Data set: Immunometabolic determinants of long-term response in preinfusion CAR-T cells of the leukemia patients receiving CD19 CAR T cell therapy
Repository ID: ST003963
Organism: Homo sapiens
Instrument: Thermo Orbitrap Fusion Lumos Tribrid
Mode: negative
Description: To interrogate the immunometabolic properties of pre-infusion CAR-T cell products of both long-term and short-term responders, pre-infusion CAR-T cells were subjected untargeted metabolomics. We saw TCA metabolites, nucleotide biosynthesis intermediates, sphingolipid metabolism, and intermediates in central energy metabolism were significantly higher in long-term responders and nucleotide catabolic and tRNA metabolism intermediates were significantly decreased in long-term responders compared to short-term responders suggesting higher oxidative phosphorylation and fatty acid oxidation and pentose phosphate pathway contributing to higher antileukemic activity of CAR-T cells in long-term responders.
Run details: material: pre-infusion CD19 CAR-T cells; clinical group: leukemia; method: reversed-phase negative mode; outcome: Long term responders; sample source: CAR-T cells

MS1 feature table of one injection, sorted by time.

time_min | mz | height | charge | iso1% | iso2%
7.22 | 259.020 | 5.4e4 | - | - | -
7.23 | 166.051 | 3.2e5 | - | - | -
7.23 | 268.986 | 3.1e5 | - | - | -
7.23 | 202.055 | 1.8e5 | - | - | -
7.23 | 130.993 | 1.6e5 | - | - | -
7.23 | 271.001 | 1.5e5 | - | - | -
7.23 | 217.009 | 7.7e4 | - | - | -
7.23 | 207.006 | 7.2e4 | - | - | -
7.23 | 179.013 | 6.2e4 | - | - | -
7.23 | 180.993 | 5.7e4 | - | - | -
7.24 | 201.682 | 1.7e5 | - | - | -
7.24 | 201.999 | 6.7e4 | - | - | -
7.24 | 347.162 | 5.9e4 | - | - | -
7.25 | 241.047 | 7.3e4 | - | - | -
7.26 | 301.049 | 4.7e4 | - | - | -
7.27 | 237.016 | 7.4e4 | - | - | -
7.28 | 202.992 | 1.2e5 | - | - | -
7.28 | 169.009 | 7.7e4 | - | - | -
7.28 | 299.187 | 5.0e4 | - | - | -
7.29 | 197.004 | 2.1e5 | - | - | -
7.29 | 319.039 | 1.1e5 | - | - | -
7.30 | 284.981 | 9.7e4 | - | - | -
7.31 | 173.119 | 1.6e5 | - | - | -
7.31 | 202.040 | 9.9e4 | - | - | -
7.31 | 221.082 | 9.2e4 | - | - | -
7.31 | 202.115 | 7.8e4 | - | - | -
7.32 | 303.008 | 2.6e5 | - | - | -
7.32 | 146.988 | 1.3e5 | - | - | -
7.32 | 269.022 | 1.3e5 | - | - | -
7.32 | 260.980 | 1.1e5 | - | - | -
7.33 | 216.990 | 1.5e5 | - | - | -
7.33 | 180.990 | 9.9e4 | - | - | -
7.34 | 211.019 | 9.8e4 | - | - | -
7.35 | 202.047 | 2.0e5 | - | - | -
7.35 | 227.129 | 1.4e5 | - | - | -
7.35 | 315.182 | 6.7e4 | - | - | -
7.36 | 248.980 | 1.9e5 | - | - | -
7.36 | 297.048 | 1.6e5 | - | - | -
7.36 | 178.994 | 1.5e5 | - | - | -
7.36 | 239.014 | 5.7e4 | - | - | -
7.37 | 251.093 | 2.9e5 | - | - | -
7.37 | 201.686 | 1.8e5 | - | - | -
7.37 | 202.036 | 8.8e4 | - | - | -
7.37 | 808.286 | 7.0e4 | - | - | -
7.38 | 179.108 | 6.1e4 | - | - | -
7.38 | 316.948 | 5.4e4 | - | - | -
7.39 | 202.123 | 6.8e4 | - | - | -
7.39 | 356.024 | 5.0e4 | - | - | -
7.39 | 394.891 | 4.7e4 | - | - | -
7.39 | 229.144 | 4.5e4 | - | - | -
7.40 | 202.054 | 2.1e5 | - | - | -
7.40 | 249.016 | 1.1e5 | - | - | -
7.40 | 202.000 | 9.4e4 | - | - | -
7.40 | 248.961 | 7.2e4 | - | - | -
7.41 | 229.010 | 2.9e5 | - | - | -
7.41 | 166.051 | 1.4e5 | - | - | -
7.41 | 487.043 | 6.1e4 | - | - | -
7.42 | 285.208 | 1.4e5 | - | - | -
7.42 | 162.999 | 1.1e5 | - | - | -
7.42 | 299.033 | 4.8e4 | - | - | -
7.43 | 214.994 | 3.3e5 | - | - | -
7.43 | 226.995 | 2.0e5 | - | - | -
7.43 | 333.055 | 4.8e4 | - | - | -
7.44 | 202.044 | 1.5e5 | - | - | -
7.44 | 188.998 | 1.1e5 | - | - | -
7.44 | 351.046 | 9.7e4 | - | - | -
7.44 | 347.034 | 8.0e4 | - | - | -
7.44 | 174.999 | 6.3e4 | - | - | -
7.44 | 248.080 | 4.8e4 | - | - | -
7.45 | 259.001 | 2.9e5 | - | - | -
7.45 | 265.143 | 7.3e4 | - | - | -
7.45 | 239.014 | 5.9e4 | - | - | -
7.46 | 339.008 | 3.4e5 | 1 | 12 | -
7.46 | 319.002 | 2.3e5 | - | - | -
7.46 | 154.993 | 1.6e5 | - | - | -
7.46 | 808.313 | 1.2e5 | - | - | -
7.46 | 289.029 | 9.9e4 | - | - | -
7.47 | 187.134 | 8.8e4 | - | - | -
7.48 | 212.998 | 1.7e5 | - | - | -
7.48 | 297.047 | 7.9e4 | - | - | -
7.49 | 234.984 | 6.8e4 | - | - | -
7.50 | 252.975 | 7.3e4 | - | - | -
7.50 | 140.996 | 6.2e4 | - | - | -
7.51 | 329.004 | 3.4e5 | - | - | -
7.51 | 351.009 | 2.9e5 | - | - | -
7.51 | 236.980 | 2.6e5 | - | - | -
7.51 | 367.040 | 7.5e4 | - | - | -
7.51 | 207.006 | 7.0e4 | - | - | -
7.51 | 573.022 | 5.0e4 | - | - | -
7.51 | 539.036 | 5.0e4 | - | - | -
7.51 | 321.036 | 4.8e4 | - | - | -
7.52 | 262.995 | 2.7e5 | - | - | -
7.52 | 339.201 | 1.1e5 | - | - | -
7.52 | 166.993 | 7.2e4 | - | - | -
7.52 | 343.039 | 4.7e4 | - | - | -
7.52 | 279.026 | 4.7e4 | - | - | -
7.52 | 541.052 | 4.6e4 | - | - | -
7.53 | 267.007 | 2.7e5 | - | - | -
7.53 | 236.996 | 2.6e5 | - | - | -
7.53 | 333.018 | 1.9e5 | - | - | -
7.53 | 235.000 | 1.8e5 | - | - | -
7.53 | 263.012 | 1.7e5 | - | - | -
7.53 | 353.024 | 1.7e5 | - | - | -
7.53 | 261.016 | 1.6e5 | - | - | -
7.53 | 244.985 | 1.5e5 | - | - | -
7.53 | 257.004 | 1.4e5 | - | - | -
7.53 | 277.010 | 1.4e5 | - | - | -
7.53 | 297.017 | 1.3e5 | - | - | -
7.53 | 275.013 | 1.0e5 | - | - | -
7.53 | 197.022 | 8.1e4 | - | - | -
7.53 | 207.005 | 6.5e4 | - | - | -
7.53 | 535.024 | 5.9e4 | - | - | -
7.53 | 311.033 | 5.4e4 | - | - | -
7.53 | 388.988 | 5.3e4 | - | - | -
7.54 | 365.024 | 1.8e5 | - | - | -
7.54 | 349.030 | 1.1e5 | - | - | -
7.54 | 271.019 | 8.1e4 | - | - | -
7.54 | 245.021 | 7.2e4 | - | - | -
7.54 | 491.055 | 5.4e4 | - | - | -
7.54 | 243.025 | 5.3e4 | - | - | -
7.54 | 373.031 | 5.2e4 | - | - | -
7.55 | 209.155 | 1.8e5 | - | - | -
7.55 | 253.145 | 1.8e5 | - | - | -
7.55 | 379.040 | 1.0e5 | - | - | -
7.55 | 357.037 | 4.9e4 | - | - | -
7.55 | 225.015 | 4.7e4 | - | - | -
7.56 | 326.989 | 2.9e5 | - | - | -
7.56 | 251.096 | 2.1e5 | - | - | -
7.56 | 475.043 | 4.6e4 | - | - | -
7.57 | 230.987 | 2.4e5 | - | - | -
7.57 | 310.995 | 1.8e5 | - | - | -
7.57 | 294.983 | 1.8e5 | - | - | -
7.57 | 317.024 | 1.3e5 | - | - | -
7.57 | 301.029 | 9.4e4 | - | - | -
7.57 | 100.934 | 5.1e4 | - | - | -
7.57 | 193.009 | 4.7e4 | - | - | -
7.57 | 121.030 | 4.6e4 | - | - | -
7.58 | 287.013 | 3.3e5 | - | - | -
7.58 | 316.987 | 3.2e5 | - | - | -
7.58 | 272.997 | 3.1e5 | - | - | -
7.58 | 336.993 | 3.1e5 | - | - | -
7.58 | 242.987 | 2.6e5 | - | - | -
7.58 | 252.991 | 2.3e5 | - | - | -
7.58 | 369.036 | 2.2e5 | - | - | -
7.58 | 288.992 | 2.0e5 | - | - | -
7.58 | 219.006 | 1.2e5 | - | - | -
7.58 | 281.022 | 1.0e5 | - | - | -
7.58 | 202.119 | 9.2e4 | - | - | -
7.58 | 316.949 | 5.3e4 | - | - | -
7.58 | 331.040 | 5.1e4 | - | - | -
7.58 | 551.018 | 4.8e4 | - | - | -
7.58 | 239.013 | 4.7e4 | - | - | -
7.59 | 315.008 | 2.5e5 | - | - | -
7.59 | 285.017 | 1.3e5 | - | - | -
7.59 | 180.990 | 6.9e4 | - | - | -
7.59 | 227.013 | 6.2e4 | - | - | -
7.59 | 207.006 | 5.6e4 | - | - | -
7.59 | 575.037 | 5.4e4 | - | - | -
7.60 | 291.027 | 5.7e4 | - | - | -
7.60 | 162.983 | 5.0e4 | - | - | -
7.61 | 201.683 | 3.2e5 | - | - | -
7.61 | 280.986 | 3.0e5 | - | - | -
7.61 | 335.014 | 2.4e5 | - | - | -
7.61 | 296.980 | 2.4e5 | - | - | -
7.61 | 178.292 | 2.2e5 | - | - | -
7.61 | 286.977 | 1.3e5 | - | - | -
7.61 | 283.192 | 6.6e4 | - | - | -
7.62 | 248.996 | 2.8e5 | - | - | -
7.62 | 281.003 | 2.5e5 | - | - | -
7.62 | 329.024 | 1.0e5 | - | - | -
7.63 | 231.006 | 1.8e5 | - | - | -
7.63 | 385.031 | 1.5e5 | - | - | -
7.63 | 808.287 | 9.7e4 | - | - | -
7.63 | 221.004 | 8.1e4 | - | - | -
7.64 | 202.115 | 1.8e5 | - | - | -
7.64 | 383.052 | 9.2e4 | - | - | -
7.64 | 310.978 | 6.5e4 | - | - | -
7.64 | 306.007 | 4.6e4 | - | - | -
7.65 | 307.019 | 2.2e5 | - | - | -
7.65 | 342.984 | 1.8e5 | - | - | -
7.65 | 491.055 | 5.8e4 | - | - | -
7.65 | 199.000 | 7.3e4 | - | - | -
7.65 | 171.008 | 6.2e4 | - | - | -
7.66 | 459.048 | 7.3e4 | - | - | -
7.68 | 319.020 | 2.2e5 | - | - | -
7.68 | 274.995 | 1.9e5 | - | - | -
7.70 | 346.995 | 2.9e5 | - | - | -
7.70 | 303.027 | 9.6e4 | - | - | -
7.70 | 118.925 | 5.6e4 | - | - | -
7.71 | 313.010 | 2.0e5 | - | - | -
7.71 | 201.999 | 1.4e5 | - | - | -
7.71 | 356.980 | 7.5e4 | - | - | -
7.71 | 523.061 | 5.1e4 | - | - | -
7.72 | 201.683 | 3.5e5 | - | - | -
7.72 | 357.037 | 4.9e4 | - | - | -
7.73 | 353.005 | 3.3e5 | - | - | -
7.73 | 348.993 | 2.0e5 | - | - | -
7.73 | 202.042 | 2.0e5 | - | - | -
7.73 | 251.012 | 1.2e5 | - | - | -
7.73 | 253.011 | 9.2e4 | - | - | -
